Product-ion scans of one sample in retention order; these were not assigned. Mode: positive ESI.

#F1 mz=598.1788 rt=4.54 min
> 99.115|0.069
> 114.037|0.183
> 128.052|0.126
> 160.043|1.000
> 161.047|0.108
> 195.996|0.277
> 197.990|0.112
> 224.028|0.058
> 295.031|0.153
> 382.072|0.069
> 428.083|0.160
> 430.087|0.077
> 454.061|0.152
> 472.076|0.108

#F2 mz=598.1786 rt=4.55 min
> 114.037|0.133
> 128.053|0.092
> 160.043|1.000
> 161.045|0.101
> 174.060|0.134
> 195.995|0.192
> 197.994|0.072
> 295.030|0.197
> 428.084|0.229
> 429.083|0.092
> 430.081|0.104
> 454.061|0.073
> 455.067|0.065
> 472.077|0.084

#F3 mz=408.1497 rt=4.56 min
> 79.053|0.207
> 112.110|0.193
> 126.132|0.172
> 140.988|0.267
> 154.127|0.177
> 160.991|0.281
> 168.000|0.646
> 195.995|1.000
> 197.996|0.463
> 239.031|0.240
> 240.103|0.193
> 281.050|0.327
> 283.046|0.275
> 408.148|0.613

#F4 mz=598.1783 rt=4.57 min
> 114.037|0.183
> 128.053|0.145
> 160.043|1.000
> 161.043|0.099
> 167.998|0.060
> 174.062|0.089
> 195.996|0.228
> 197.994|0.078
> 238.006|0.080
> 295.028|0.198
> 428.080|0.238
> 454.062|0.073
> 456.061|0.068
> 472.080|0.079

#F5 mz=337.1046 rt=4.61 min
> 140.043|0.020
> 151.113|0.017
> 175.027|0.022
> 195.068|0.017
> 215.071|0.019
> 222.077|0.019
> 233.160|0.017
> 253.005|0.017
> 280.121|0.019
> 316.818|0.020
> 335.218|0.820
> 337.105|1.000

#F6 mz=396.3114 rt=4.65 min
> 85.028|0.498
> 86.032|0.025
> 109.103|0.038
> 119.082|0.035
> 127.076|0.025
> 135.115|0.028
> 141.019|0.026
> 143.010|0.031
> 181.150|0.026
> 211.146|0.025
> 215.061|0.028
> 243.113|0.026
> 394.286|0.031
> 396.315|1.000

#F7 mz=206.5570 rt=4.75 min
> 105.011|0.053
> 105.033|1.000
> 106.036|0.045
> 117.003|0.053
> 131.085|0.056
> 160.988|0.122
> 170.972|0.035
> 178.999|0.153
> 184.002|0.041
> 195.047|0.035
> 197.013|0.257
> 198.017|0.049
> 198.093|0.035
> 204.073|0.039

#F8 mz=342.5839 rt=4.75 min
> 77.038|0.068
> 81.033|0.040
> 105.033|1.000
> 106.037|0.078
> 149.059|0.565
> 150.063|0.057
> 150.984|0.058
> 163.075|0.046
> 239.001|0.047
> 265.012|0.069
> 267.017|0.051
> 283.027|0.388
> 284.029|0.082
> 285.024|0.044

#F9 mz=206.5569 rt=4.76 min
> 77.038|0.091
> 78.042|0.035
> 95.049|0.046
> 105.033|1.000
> 106.036|0.064
> 128.059|0.042
> 154.977|0.034
> 160.992|0.091
> 161.995|0.068
> 179.003|0.128
> 194.972|0.048
> 195.047|0.082
> 197.011|0.162
> 204.058|0.061

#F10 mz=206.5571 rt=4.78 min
> 77.041|0.078
> 95.054|0.061
> 105.032|1.000
> 106.036|0.190
> 142.057|0.037
> 160.988|0.147
> 165.990|0.075
> 179.003|0.075
> 182.980|0.045
> 186.042|0.031
> 195.053|0.067
> 196.126|0.033
> 197.010|0.130
> 198.014|0.040

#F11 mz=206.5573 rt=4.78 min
> 77.036|0.081
> 105.012|0.021
> 105.033|1.000
> 106.036|0.044
> 160.991|0.066
> 179.000|0.075
> 195.051|0.049
> 197.013|0.112
> 202.018|0.022

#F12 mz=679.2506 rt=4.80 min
> 149.061|0.051
> 160.992|0.060
> 162.012|0.041
> 179.006|0.066
> 197.012|0.092
> 215.024|0.071
> 337.103|0.368
> 338.112|0.071
> 365.135|1.000
> 366.140|0.125
> 469.005|0.040
> 469.035|0.095
> 619.218|0.141
> 637.238|0.072

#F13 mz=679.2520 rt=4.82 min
> 149.060|0.214
> 160.994|0.049
> 197.015|0.049
> 267.014|0.053
> 337.106|0.704
> 338.109|0.154
> 365.136|1.000
> 366.138|0.273
> 371.078|0.049
> 383.142|0.050
> 451.036|0.046
> 469.047|0.070
> 619.218|0.271
> 637.196|0.045

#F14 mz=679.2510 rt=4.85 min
> 95.084|0.072
> 123.115|0.068
> 149.060|0.101
> 179.001|0.087
> 197.011|0.125
> 245.229|0.104
> 263.240|0.073
> 337.105|0.508
> 338.112|0.198
> 365.137|1.000
> 366.139|0.140
> 389.092|0.089
> 427.204|0.065
> 619.219|0.086

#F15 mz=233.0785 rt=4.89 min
> 105.031|0.078
> 113.997|0.091
> 157.068|0.053
> 159.155|0.081
> 161.002|0.106
> 163.096|0.109
> 179.002|0.048
> 191.076|0.094
> 228.951|0.028
> 231.061|0.071
> 233.080|1.000

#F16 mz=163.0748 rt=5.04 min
> 77.042|0.095
> 95.038|0.082
> 105.030|0.278
> 106.038|0.101
> 119.047|0.237
> 140.026|0.095
> 152.036|0.139
> 163.078|1.000

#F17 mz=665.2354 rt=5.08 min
> 80.053|0.060
> 89.058|0.122
> 102.067|0.057
> 133.087|0.110
> 166.087|0.045
> 177.115|0.084
> 337.105|0.799
> 338.106|0.229
> 351.072|0.037
> 351.120|1.000
> 352.124|0.292
> 353.133|0.050
> 663.368|0.033
> 663.406|0.037

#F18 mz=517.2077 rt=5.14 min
> 105.032|0.272
> 149.060|1.000
> 150.063|0.125
> 151.072|0.022
> 193.086|0.159
> 233.079|0.024
> 351.142|0.081

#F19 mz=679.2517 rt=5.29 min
> 335.189|0.050
> 337.105|1.000
> 338.109|0.224
> 353.201|0.027
> 362.126|0.022
> 365.136|0.526
> 366.143|0.080
> 367.140|0.020
> 677.335|0.041

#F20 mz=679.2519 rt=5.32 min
> 337.105|1.000
> 338.108|0.193
> 365.137|0.562
> 366.139|0.122

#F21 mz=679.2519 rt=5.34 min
> 337.104|1.000
> 338.109|0.189
> 365.136|0.677
> 366.139|0.133
> 367.139|0.022

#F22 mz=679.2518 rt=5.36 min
> 106.039|0.062
> 121.065|0.084
> 168.103|0.062
> 177.113|0.069
> 227.133|0.051
> 335.187|0.053
> 337.107|1.000
> 338.108|0.185
> 365.136|0.596
> 366.140|0.219
> 416.206|0.052
> 547.293|0.051
> 676.403|0.084
> 677.422|0.054

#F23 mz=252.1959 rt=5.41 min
> 80.048|0.304
> 105.033|0.180
> 136.114|0.156
> 137.061|0.088
> 138.123|0.107
> 150.129|0.350
> 178.998|0.097
> 198.013|0.088
> 202.136|0.100
> 206.189|0.302
> 207.193|0.209
> 224.191|0.114
> 233.124|0.100
> 252.198|1.000

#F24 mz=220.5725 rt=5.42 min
> 77.037|0.154
> 90.948|0.091
> 95.051|0.098
> 97.063|0.098
> 105.032|1.000
> 106.037|0.267
> 112.968|0.102
> 160.993|0.209
> 165.993|0.143
> 178.999|0.537
> 197.014|0.311
> 209.071|0.167
> 210.987|0.094
> 215.017|0.167

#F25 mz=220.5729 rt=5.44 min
> 77.038|0.073
> 97.026|0.027
> 105.033|1.000
> 106.043|0.034
> 150.984|0.047
> 160.993|0.076
> 161.068|0.028
> 163.075|0.057
> 166.853|0.029
> 179.003|0.100
> 197.011|0.111
> 209.064|0.074
> 215.025|0.249
> 216.025|0.031

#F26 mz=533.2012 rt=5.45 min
> 105.033|0.388
> 106.037|0.039
> 160.991|0.092
> 163.076|0.295
> 179.002|0.083
> 197.012|0.097
> 215.022|0.046
> 301.111|0.144
> 362.127|1.000
> 363.131|0.084
> 399.112|0.046
> 503.137|0.141
> 504.145|0.042
> 521.147|0.064

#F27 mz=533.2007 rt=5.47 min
> 77.038|0.051
> 105.033|0.816
> 106.036|0.071
> 160.991|0.141
> 163.075|0.427
> 179.001|0.148
> 197.012|0.120
> 215.022|0.118
> 301.109|0.214
> 362.128|1.000
> 363.130|0.098
> 399.111|0.071
> 503.140|0.156
> 504.142|0.057

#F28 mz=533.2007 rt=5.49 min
> 105.033|0.476
> 106.037|0.048
> 160.991|0.105
> 163.076|0.306
> 179.003|0.093
> 197.012|0.056
> 215.024|0.063
> 301.111|0.276
> 362.128|1.000
> 363.131|0.091
> 399.113|0.051
> 503.140|0.141
> 504.142|0.048
> 521.150|0.047

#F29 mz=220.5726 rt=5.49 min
> 77.039|0.109
> 105.033|1.000
> 106.037|0.043
> 110.953|0.025
> 116.999|0.048
> 130.981|0.026
> 160.992|0.155
> 163.073|0.056
> 179.001|0.121
> 191.016|0.026
> 197.011|0.262
> 209.028|0.027
> 209.067|0.099
> 215.024|0.182

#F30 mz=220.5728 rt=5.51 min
> 77.037|0.199
> 105.033|1.000
> 106.036|0.071
> 117.000|0.067
> 119.086|0.066
> 130.981|0.065
> 132.977|0.077
> 160.988|0.230
> 163.074|0.165
> 175.007|0.061
> 179.001|0.247
> 197.012|0.179
> 209.059|0.071
> 215.022|0.378

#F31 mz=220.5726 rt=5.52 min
> 77.037|0.087
> 81.033|0.075
> 105.033|1.000
> 106.036|0.114
> 150.986|0.043
> 160.992|0.100
> 163.076|0.161
> 179.002|0.144
> 197.012|0.200
> 204.803|0.043
> 209.028|0.088
> 215.023|0.218
> 216.027|0.083
> 219.032|0.052

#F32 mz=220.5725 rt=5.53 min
> 77.036|0.068
> 81.032|0.038
> 95.049|0.050
> 105.033|1.000
> 106.035|0.075
> 160.992|0.081
> 163.075|0.170
> 164.081|0.036
> 178.999|0.108
> 197.013|0.102
> 198.017|0.049
> 209.032|0.034
> 209.065|0.074
> 215.021|0.182

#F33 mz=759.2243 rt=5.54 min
> 105.033|0.118
> 160.991|0.223
> 163.076|0.141
> 179.001|0.225
> 197.011|0.189
> 215.023|0.079
> 301.040|0.050
> 319.045|0.052
> 381.103|0.133
> 399.113|0.227
> 417.078|0.155
> 435.089|1.000
> 436.094|0.233
> 437.088|0.274

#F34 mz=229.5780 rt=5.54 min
> 77.039|0.085
> 105.033|1.000
> 112.991|0.052
> 124.995|0.034
> 159.974|0.034
> 160.992|0.150
> 163.072|0.058
> 171.099|0.029
> 179.000|0.234
> 197.012|0.341
> 199.030|0.030
> 209.065|0.130
> 215.022|0.222
> 218.067|0.067

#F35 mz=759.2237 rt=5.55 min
> 87.044|0.046
> 89.060|0.073
> 133.085|0.052
> 160.991|0.137
> 163.075|0.176
> 179.000|0.103
> 197.013|0.116
> 215.023|0.070
> 399.110|0.145
> 417.079|0.079
> 435.088|1.000
> 436.092|0.171
> 437.083|0.255
> 438.089|0.072

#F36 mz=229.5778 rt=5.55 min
> 77.038|0.097
> 85.066|0.057
> 105.033|1.000
> 106.032|0.092
> 116.999|0.159
> 131.001|0.102
> 160.990|0.138
> 161.993|0.050
> 163.076|0.085
> 179.004|0.218
> 197.013|0.288
> 209.069|0.056
> 215.023|0.417
> 218.069|0.062

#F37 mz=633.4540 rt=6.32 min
> 83.088|0.016
> 103.055|0.014
> 111.117|0.011
> 118.084|0.020
> 119.083|0.011
> 177.000|0.011
> 195.118|0.012
> 237.152|0.012
> 238.951|0.011
> 271.849|0.011
> 277.091|0.013
> 355.298|0.011
> 592.739|0.011
> 633.455|1.000

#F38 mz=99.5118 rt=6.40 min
> 85.024|0.240
> 87.004|0.609
> 87.982|0.082
> 88.006|0.820
> 89.000|0.197
> 96.009|0.309
> 97.009|1.000
> 97.029|0.146
> 98.008|0.163

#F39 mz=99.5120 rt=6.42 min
> 78.998|0.207
> 79.996|0.168
> 87.003|0.260
> 88.002|0.296
> 88.080|0.048
> 89.001|0.102
> 96.010|0.108
> 97.010|1.000
> 98.005|0.132

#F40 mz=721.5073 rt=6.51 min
> 110.104|0.031
> 135.002|0.029
> 149.061|0.029
> 184.075|0.045
> 245.225|0.032
> 294.080|0.034
> 337.102|0.048
> 440.928|0.030
> 595.251|0.040
> 658.424|0.034
> 675.546|0.041
> 718.423|0.034
> 718.475|0.036
> 721.506|1.000

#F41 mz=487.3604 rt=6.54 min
> 85.098|0.025
> 96.054|0.027
> 106.074|0.025
> 107.089|0.025
> 123.041|0.029
> 123.119|0.026
> 167.071|0.039
> 176.080|0.036
> 203.054|0.031
> 224.157|0.027
> 233.052|0.027
> 485.117|0.213
> 485.333|0.053
> 487.363|1.000

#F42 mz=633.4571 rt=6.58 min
> 139.021|0.023
> 174.105|0.023
> 214.138|0.033
> 325.198|0.037
> 337.108|0.067
> 411.139|0.023
> 418.271|0.029
> 440.656|0.024
> 442.327|0.023
> 533.188|0.025
> 600.347|0.023
> 630.240|0.136
> 631.237|0.033
> 633.456|1.000

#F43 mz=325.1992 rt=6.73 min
> 98.974|0.138
> 167.024|0.135
> 170.100|0.156
> 175.993|0.184
> 181.106|0.156
> 225.146|0.138
> 227.099|0.142
> 261.890|0.156
> 267.082|0.156
> 289.225|0.142
> 321.976|0.142
> 323.145|0.266
> 323.255|0.145
> 325.199|1.000

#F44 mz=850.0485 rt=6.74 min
> 129.072|0.055
> 152.987|0.058
> 165.941|0.113
> 215.972|0.061
> 228.912|0.081
> 236.962|0.103
> 299.928|0.075
> 339.938|0.081
> 563.972|0.082
> 675.981|0.137
> 808.002|1.000
> 809.006|0.177
> 848.519|0.064
> 850.060|0.150

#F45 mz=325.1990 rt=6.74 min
> 93.068|0.795
> 123.043|0.818
> 129.017|0.841
> 137.091|0.704
> 151.125|0.977
> 209.156|0.750
> 224.172|0.727
> 230.884|0.659
> 233.225|0.750
> 251.034|0.727
> 252.966|0.818
> 279.859|0.591
> 286.009|1.000
> 297.924|0.954

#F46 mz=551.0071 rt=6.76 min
> 95.010|0.432
> 111.037|0.174
> 115.965|0.849
> 117.961|0.254
> 203.209|0.178
> 250.914|0.235
> 294.773|0.193
> 311.263|0.178
> 480.995|0.227
> 488.299|0.292
> 498.482|0.212
> 527.993|0.405
> 536.996|0.220
> 549.375|1.000

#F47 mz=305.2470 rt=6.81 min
> 81.069|0.125
> 95.087|0.114
> 119.082|0.156
> 121.101|0.118
> 161.124|0.114
> 163.151|0.132
> 175.110|0.194
> 175.146|0.134
> 203.175|0.116
> 215.180|0.132
> 235.010|0.114
> 244.911|0.118
> 281.148|0.156
> 305.251|1.000

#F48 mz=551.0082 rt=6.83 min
> 95.011|0.182
> 115.962|0.126
> 117.960|0.132
> 167.937|0.119
> 229.921|0.125
> 285.003|0.107
> 338.099|0.103
> 347.991|0.105
> 425.001|0.123
> 432.248|0.132
> 471.990|0.117
> 480.990|0.164
> 537.998|0.156
> 549.376|1.000

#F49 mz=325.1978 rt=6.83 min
> 78.003|0.119
> 97.101|0.180
> 117.957|0.112
> 118.966|0.221
> 125.094|0.156
> 139.114|0.126
> 233.902|0.105
> 238.875|0.153
> 243.022|0.139
> 263.886|0.105
> 277.218|0.167
> 279.906|0.105
> 305.202|0.116
> 325.200|1.000

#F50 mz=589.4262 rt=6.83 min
> 108.053|0.037
> 111.080|0.037
> 133.084|0.072
> 140.106|0.043
> 155.008|0.067
> 157.017|0.040
> 215.145|0.042
> 264.990|0.038
> 314.875|0.048
> 368.886|0.043
> 513.366|0.052
> 569.765|0.048
> 587.394|0.047
> 589.429|1.000

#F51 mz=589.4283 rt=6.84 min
> 81.070|0.062
> 99.063|0.056
> 137.098|0.056
> 140.071|0.070
> 145.954|0.053
> 191.009|0.061
> 212.997|0.055
> 299.077|0.057
> 337.703|0.064
> 351.022|0.056
> 367.184|0.074
> 413.231|0.057
> 587.291|0.066
> 589.427|1.000

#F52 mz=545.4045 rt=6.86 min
> 99.080|0.047
> 121.063|0.053
> 148.073|0.044
> 161.021|0.043
> 229.933|0.047
> 247.112|0.046
> 250.866|0.046
> 319.112|0.056
> 337.105|0.081
> 337.160|0.047
> 375.164|0.050
> 431.232|0.094
> 487.295|0.070
> 545.404|1.000

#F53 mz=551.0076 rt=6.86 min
> 95.006|0.196
> 115.966|0.342
> 117.960|0.302
> 217.245|0.185
> 234.923|0.164
> 320.118|0.160
> 337.104|0.310
> 339.937|0.189
> 371.192|0.182
> 420.745|0.153
> 528.003|0.310
> 536.990|0.278
> 538.005|0.157
> 549.378|1.000

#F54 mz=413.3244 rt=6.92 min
> 89.060|0.047
> 105.979|0.053
> 106.049|0.089
> 119.085|0.046
> 124.989|0.055
> 147.121|0.056
> 165.088|0.059
> 182.907|0.053
> 185.015|0.061
> 188.155|0.053
> 215.024|0.065
> 331.292|0.055
> 337.169|0.047
> 413.325|1.000

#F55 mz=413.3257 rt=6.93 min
> 83.088|0.124
> 95.088|0.061
> 149.061|0.058
> 155.094|0.066
> 181.083|0.065
> 181.976|0.063
> 207.071|0.065
> 225.992|0.058
> 246.916|0.063
> 256.263|0.075
> 305.991|0.075
> 337.163|0.091
> 353.282|0.098
> 413.326|1.000

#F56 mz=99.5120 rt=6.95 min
> 78.997|0.217
> 88.002|0.203
> 92.948|0.039
> 97.008|1.000
> 97.986|0.122
> 98.007|0.289

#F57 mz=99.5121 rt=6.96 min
> 78.998|0.122
> 79.997|0.174
> 88.005|1.000
> 96.941|0.117
> 97.008|0.452
> 97.060|0.119
> 98.007|0.196

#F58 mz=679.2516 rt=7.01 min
> 153.095|0.079
> 215.133|0.064
> 244.106|0.066
> 286.046|0.076
> 305.250|0.070
> 311.029|0.085
> 327.227|0.076
> 337.107|0.551
> 338.112|0.072
> 365.138|1.000
> 366.129|0.204
> 427.053|0.081
> 427.709|0.077
> 505.867|0.072

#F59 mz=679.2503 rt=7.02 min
> 123.039|0.062
> 155.093|0.070
> 205.117|0.083
> 205.157|0.062
> 224.105|0.062
> 337.102|0.438
> 338.112|0.288
> 357.108|0.061
> 365.140|1.000
> 366.143|0.107
> 513.431|0.094
> 529.115|0.064
> 677.433|0.080
> 677.467|0.094

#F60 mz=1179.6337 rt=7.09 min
> 179.067|0.077
> 259.033|0.094
> 315.096|0.140
> 443.178|0.043
> 471.173|0.031
> 499.236|0.099
> 500.253|0.029
> 501.259|0.057
> 528.244|0.032
> 545.253|0.047
> 546.259|0.043
> 601.311|1.000
> 602.314|0.317
> 603.324|0.105

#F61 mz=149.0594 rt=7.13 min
> 77.037|0.079
> 105.033|0.379
> 106.034|0.088
> 116.953|0.079
> 116.972|0.162
> 149.061|1.000

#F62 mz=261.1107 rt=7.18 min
> 115.965|0.107
> 116.972|0.067
> 154.128|0.146
> 201.124|0.094
> 201.166|0.058
> 205.118|0.098
> 215.890|0.058
> 228.897|0.101
> 233.897|0.107
> 242.106|0.046
> 243.085|0.073
> 243.878|0.110
> 261.109|1.000

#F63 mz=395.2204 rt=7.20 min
> 157.977|0.260
> 158.998|0.343
> 174.990|0.744
> 177.002|0.529
> 184.983|0.318
> 189.006|0.599
> 191.006|0.263
> 227.059|0.266
> 331.173|0.491
> 349.188|0.945
> 351.189|0.263
> 367.196|1.000
> 368.200|0.232
> 369.200|0.280

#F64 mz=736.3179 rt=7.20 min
> 128.053|0.203
> 156.002|0.065
> 160.042|1.000
> 162.040|0.117
> 174.059|0.091
> 195.996|0.388
> 198.011|0.067
> 295.029|0.123
> 428.073|0.107
> 454.064|0.218
> 472.087|0.148
> 474.074|0.173
> 733.501|0.094
> 734.466|0.074

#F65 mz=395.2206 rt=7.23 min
> 116.984|0.173
> 130.997|0.222
> 143.001|0.266
> 174.987|0.472
> 177.002|0.205
> 189.008|0.299
> 243.092|0.187
> 313.167|0.544
> 331.179|0.693
> 333.173|0.182
> 349.188|0.752
> 351.193|0.213
> 367.201|1.000
> 369.198|0.243

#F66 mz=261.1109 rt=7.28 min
> 96.044|0.074
> 137.959|0.095
> 139.070|0.074
> 160.001|0.087
> 161.102|0.074
> 170.046|0.072
> 189.006|0.076
> 194.012|0.076
> 195.072|0.072
> 201.127|0.104
> 221.909|0.072
> 224.083|0.095
> 238.883|0.102
> 261.111|1.000

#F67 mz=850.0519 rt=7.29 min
> 227.926|0.095
> 245.939|0.171
> 256.966|0.066
> 288.926|0.053
> 296.985|0.055
> 299.930|0.062
> 319.933|0.056
> 486.953|0.054
> 509.338|0.073
> 675.979|0.139
> 807.906|0.052
> 807.999|1.000
> 809.019|0.147
> 850.049|0.057

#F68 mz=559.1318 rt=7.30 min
> 121.060|0.031
> 123.043|0.059
> 207.028|0.062
> 223.066|0.051
> 225.056|0.070
> 227.124|0.049
> 227.150|0.032
> 231.045|0.031
> 243.062|0.032
> 251.125|0.052
> 299.063|0.032
> 313.277|0.048
> 373.099|0.044
> 559.133|1.000

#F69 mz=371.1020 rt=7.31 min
> 91.058|0.166
> 95.016|0.159
> 163.109|0.111
> 237.115|0.141
> 250.969|0.147
> 267.992|0.113
> 268.981|0.184
> 269.967|0.118
> 285.008|0.195
> 287.015|0.100
> 299.057|0.236
> 323.141|0.116
> 331.304|0.404
> 355.074|1.000

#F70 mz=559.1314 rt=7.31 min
> 132.992|0.106
> 134.088|0.093
> 165.100|0.091
> 227.040|0.091
> 249.154|0.100
> 250.984|0.087
> 274.915|0.110
> 283.115|0.098
> 301.066|0.104
> 357.057|0.136
> 404.245|0.113
> 406.297|0.093
> 444.271|0.087
> 559.136|1.000

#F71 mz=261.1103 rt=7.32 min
> 104.938|0.083
> 113.976|0.078
> 114.972|0.091
> 144.107|0.110
> 198.971|0.086
> 203.868|0.145
> 207.171|0.089
> 215.882|0.089
> 217.947|0.123
> 220.002|0.091
> 221.072|0.086
> 222.866|0.086
> 233.898|0.080
> 261.108|1.000

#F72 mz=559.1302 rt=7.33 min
> 135.121|0.093
> 155.099|0.084
> 164.080|0.084
> 174.986|0.106
> 196.921|0.102
> 209.011|0.146
> 224.062|0.086
> 237.114|0.093
> 285.012|0.084
> 298.142|0.108
> 314.283|0.102
> 357.063|0.100
> 373.103|0.122
> 559.132|1.000

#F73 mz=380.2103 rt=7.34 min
> 131.000|0.392
> 140.988|0.494
> 140.996|0.494
> 142.999|0.371
> 167.038|0.482
> 176.983|0.404
> 185.010|0.433
> 189.005|1.000
> 199.006|0.482
> 203.025|0.331
> 217.039|0.335
> 337.170|0.375
> 339.188|0.535
> 357.195|0.800

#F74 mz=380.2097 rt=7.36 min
> 122.974|0.250
> 132.993|0.339
> 142.998|0.332
> 167.033|0.266
> 185.009|0.316
> 189.005|1.000
> 199.024|0.255
> 203.020|0.297
> 213.038|0.279
> 217.032|0.247
> 241.075|0.324
> 339.180|0.471
> 357.197|0.655
> 359.196|0.671

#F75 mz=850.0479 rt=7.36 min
> 131.082|0.062
> 153.990|0.061
> 175.987|0.064
> 225.930|0.090
> 230.924|0.088
> 236.959|0.060
> 245.937|0.113
> 299.934|0.064
> 543.963|0.071
> 563.963|0.061
> 675.980|0.196
> 808.005|1.000
> 808.994|0.212
> 850.037|0.077

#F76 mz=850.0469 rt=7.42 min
> 185.952|0.054
> 227.930|0.049
> 228.909|0.116
> 245.937|0.058
> 297.938|0.043
> 336.846|0.049
> 543.964|0.113
> 583.981|0.090
> 655.984|0.083
> 675.984|0.177
> 807.917|0.047
> 808.000|1.000
> 809.007|0.175
> 850.054|0.055

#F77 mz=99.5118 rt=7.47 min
> 83.984|0.064
> 87.002|0.063
> 88.004|0.463
> 89.001|0.256
> 92.950|0.063
> 93.003|0.082
> 94.000|0.077
> 94.892|0.079
> 97.009|1.000
> 97.056|0.030
> 98.007|0.318

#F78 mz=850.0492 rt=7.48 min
> 95.088|0.065
> 154.998|0.058
> 167.941|0.053
> 245.937|0.102
> 299.926|0.071
> 319.933|0.094
> 369.082|0.050
> 563.960|0.078
> 635.977|0.056
> 675.980|0.052
> 808.008|1.000
> 809.023|0.186
> 809.998|0.059
> 850.050|0.099

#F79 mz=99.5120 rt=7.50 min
> 81.067|0.029
> 88.004|0.480
> 89.002|0.109
> 97.009|1.000
> 98.006|0.112

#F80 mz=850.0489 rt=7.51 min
> 125.092|0.073
> 227.926|0.080
> 228.909|0.091
> 245.939|0.105
> 297.936|0.073
> 299.928|0.190
> 319.931|0.088
> 563.973|0.143
> 583.987|0.069
> 675.993|0.117
> 807.904|0.068
> 807.997|1.000
> 808.995|0.233
> 850.050|0.119

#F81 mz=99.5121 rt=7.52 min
> 76.932|0.044
> 79.997|0.071
> 86.939|0.054
> 88.004|0.411
> 89.003|0.167
> 91.008|0.090
> 97.008|1.000

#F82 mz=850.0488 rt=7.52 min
> 175.989|0.068
> 182.964|0.037
> 225.933|0.040
> 236.957|0.054
> 245.932|0.034
> 272.088|0.038
> 319.937|0.047
> 320.915|0.041
> 451.967|0.037
> 675.984|0.121
> 808.000|1.000
> 809.006|0.176
> 847.524|0.039
> 850.055|0.139

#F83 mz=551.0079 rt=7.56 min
> 95.011|0.358
> 115.963|0.450
> 166.943|0.156
> 337.102|0.628
> 401.125|0.153
> 459.878|0.158
> 471.981|0.211
> 480.997|0.350
> 481.989|0.353
> 527.987|0.169
> 528.025|0.167
> 528.992|0.192
> 537.001|0.822
> 549.376|1.000

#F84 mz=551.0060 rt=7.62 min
> 89.060|0.181
> 95.011|0.228
> 115.963|1.000
> 117.957|0.397
> 167.941|0.169
> 168.941|0.266
> 308.964|0.177
> 312.333|0.190
> 403.939|0.186
> 497.472|0.316
> 527.996|0.291
> 529.998|0.177
> 536.998|0.198
> 547.688|0.186

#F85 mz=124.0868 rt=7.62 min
> 83.060|0.088
> 106.005|0.072
> 107.058|0.049
> 115.964|0.344
> 116.959|0.070
> 116.972|0.090
> 120.963|0.101
> 124.085|1.000

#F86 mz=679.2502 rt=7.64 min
> 121.066|0.057
> 209.038|0.098
> 221.949|0.061
> 337.107|0.308
> 338.114|0.136
> 360.771|0.057
> 362.172|0.058
> 365.137|1.000
> 366.139|0.078
> 411.358|0.055
> 425.190|0.054
> 535.763|0.071
> 593.208|0.058
> 677.454|0.064

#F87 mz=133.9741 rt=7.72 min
> 87.101|0.171
> 92.905|0.290
> 110.913|0.083
> 115.964|1.000
> 116.976|0.099
> 117.964|0.242
> 122.964|0.202
> 130.963|0.171
> 133.971|0.337

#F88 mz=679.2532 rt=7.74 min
> 99.044|0.053
> 137.109|0.065
> 162.959|0.054
> 209.075|0.061
> 236.152|0.053
> 306.218|0.054
> 337.107|0.385
> 338.112|0.091
> 365.135|1.000
> 366.141|0.185
> 405.176|0.054
> 612.624|0.054
> 676.625|0.066
> 677.411|0.082

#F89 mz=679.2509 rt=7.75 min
> 127.112|0.074
> 157.102|0.099
> 160.063|0.089
> 168.831|0.084
> 210.945|0.076
> 212.094|0.071
> 221.118|0.071
> 337.108|0.392
> 338.108|0.121
> 365.138|1.000
> 366.137|0.141
> 367.137|0.130
> 659.674|0.104
> 676.482|0.097

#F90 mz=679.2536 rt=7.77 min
> 158.018|0.043
> 211.094|0.040
> 264.258|0.039
> 337.104|0.358
> 338.111|0.092
> 339.110|0.047
> 348.006|0.044
> 365.139|1.000
> 366.141|0.149
> 395.370|0.044
> 397.233|0.046
> 593.159|0.054
> 605.105|0.046
> 677.437|0.047

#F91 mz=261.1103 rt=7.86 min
> 98.962|0.118
> 115.964|0.332
> 116.978|0.135
> 176.002|0.157
> 194.013|0.140
> 200.872|0.122
> 213.039|0.118
> 217.905|0.135
> 220.865|0.148
> 228.891|0.210
> 233.899|0.262
> 243.881|0.131
> 256.882|0.148
> 261.114|1.000

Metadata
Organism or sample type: Homo sapiens
Acquired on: maXis
Study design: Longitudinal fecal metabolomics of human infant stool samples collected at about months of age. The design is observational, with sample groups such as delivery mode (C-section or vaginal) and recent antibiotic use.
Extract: 90% EtOH
Clinical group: vaginal birth
Treatment: antibiotic use within <1 week
Material: stool
Project: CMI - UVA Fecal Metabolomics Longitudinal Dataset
